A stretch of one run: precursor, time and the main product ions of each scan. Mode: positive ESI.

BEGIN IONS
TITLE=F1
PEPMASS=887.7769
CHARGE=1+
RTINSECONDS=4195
871.036 999
870.203 782
631.872 562
633.822 353
869.298 336
856.253 248
828.109 209
853.167 183
184.230 177
602.890 170
659.952 155
634.789 127
588.845 127
606.577 126
803.004 122
587.675 110
827.293 107
590.822 101
632.926 100
829.977 99
549.905 94
851.333 85
577.812 74
604.853 73
620.675 70
810.130 70
713.106 68
635.781 67
829.018 67
576.926 64
852.164 61
841.407 60
607.425 59
564.884 59
559.708 58
185.078 56
END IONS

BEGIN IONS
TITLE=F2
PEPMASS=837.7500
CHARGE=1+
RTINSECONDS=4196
781.907 999
778.890 436
819.891 329
725.852 135
583.774 121
555.597 99
581.444 80
820.984 79
595.778 77
550.709 77
538.720 74
585.765 72
803.201 63
780.027 61
565.713 54
557.674 53
592.752 47
523.784 47
569.714 45
549.727 45
777.430 41
780.954 41
778.205 37
537.725 35
577.775 34
522.827 32
654.861 30
END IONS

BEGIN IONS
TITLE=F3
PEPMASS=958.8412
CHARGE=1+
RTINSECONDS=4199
941.201 999
942.128 718
924.076 666
637.908 502
940.341 383
639.809 291
899.250 239
625.938 199
901.287 155
659.848 138
826.067 131
689.892 117
898.477 115
699.778 111
657.736 101
943.126 98
896.163 98
928.339 91
635.787 89
922.406 82
884.185 81
688.941 77
900.620 74
641.713 71
675.780 69
665.943 67
902.142 65
677.839 59
679.151 59
607.782 58
931.504 58
927.358 54
882.930 53
755.903 49
577.712 49
861.014 48
END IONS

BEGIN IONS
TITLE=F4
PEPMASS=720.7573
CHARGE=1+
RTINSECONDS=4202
184.073 999
95.086 45
109.101 35
123.118 35
702.746 35
END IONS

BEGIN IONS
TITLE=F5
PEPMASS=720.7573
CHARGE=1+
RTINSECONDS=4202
703.917 999
703.119 330
685.890 263
702.198 88
184.090 56
283.319 55
367.379 46
423.507 46
647.940 43
579.736 39
577.763 35
241.298 33
493.659 32
269.312 31
479.730 31
507.524 30
END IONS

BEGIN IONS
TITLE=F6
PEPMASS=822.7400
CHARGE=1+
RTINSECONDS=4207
551.723 999
550.726 908
549.699 598
577.717 471
525.691 403
523.671 373
524.691 350
548.712 315
576.736 294
522.677 268
806.001 258
579.747 212
578.735 169
521.672 105
547.671 95
575.721 75
605.791 46
805.374 39
552.823 34
604.853 33
787.976 31
END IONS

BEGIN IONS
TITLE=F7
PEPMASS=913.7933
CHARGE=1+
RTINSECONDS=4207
913.783 999
184.073 459
341.867 49
447.034 44
576.481 43
489.794 43
389.333 40
217.917 38
362.020 35
END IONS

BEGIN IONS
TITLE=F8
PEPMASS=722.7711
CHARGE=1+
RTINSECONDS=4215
706.000 999
688.006 446
705.141 264
669.975 126
647.987 88
704.164 51
647.078 48
636.019 45
686.911 40
706.628 36
END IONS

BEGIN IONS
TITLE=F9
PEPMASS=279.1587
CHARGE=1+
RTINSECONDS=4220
205.112 999
149.092 167
205.817 102
261.257 33
END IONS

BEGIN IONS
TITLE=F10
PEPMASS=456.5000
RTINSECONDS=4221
303.361 999
439.410 227
396.448 219
339.698 146
410.717 128
367.729 116
414.469 103
324.292 95
409.764 82
330.663 66
341.721 58
394.690 56
368.694 56
422.764 54
421.519 45
385.699 44
413.676 43
304.362 40
282.099 38
343.100 37
399.342 30
END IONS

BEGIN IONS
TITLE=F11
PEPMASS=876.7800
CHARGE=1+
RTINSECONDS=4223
860.063 999
597.743 532
577.754 454
595.740 367
604.782 363
578.771 314
623.738 304
603.754 290
859.324 255
579.756 245
576.724 243
605.760 214
621.755 212
575.869 210
842.166 169
601.636 163
602.736 140
564.826 128
606.836 109
571.774 95
551.859 92
607.778 92
625.794 78
537.910 76
563.809 71
649.898 61
573.712 55
861.033 53
569.759 52
574.943 48
552.822 45
631.847 44
580.710 43
858.425 42
630.830 42
549.686 42
END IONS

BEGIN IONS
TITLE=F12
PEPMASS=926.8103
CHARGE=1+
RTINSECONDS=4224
910.096 999
909.139 663
579.786 372
628.798 324
602.766 319
627.800 251
908.434 232
603.799 206
629.775 204
601.761 185
626.752 151
551.819 125
600.749 120
740.027 120
750.946 115
523.727 108
892.117 84
654.837 78
655.897 75
890.999 71
599.889 67
587.852 63
625.804 62
711.916 62
769.062 55
604.746 52
749.864 50
607.778 48
563.838 45
576.784 39
605.830 38
784.970 36
630.813 35
580.872 33
721.940 32
577.880 31
END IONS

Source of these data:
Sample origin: Homo sapiens
Instrument: LTQ Orbitrap Velos
Treatment: icMERS-CoV infection
Method: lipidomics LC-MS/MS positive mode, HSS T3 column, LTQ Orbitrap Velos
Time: 12 h
Material: primary human airway epithelial cells
Title: Primary human airway epithelial cells lipidome response to an icMERS coronavirus MHAE003
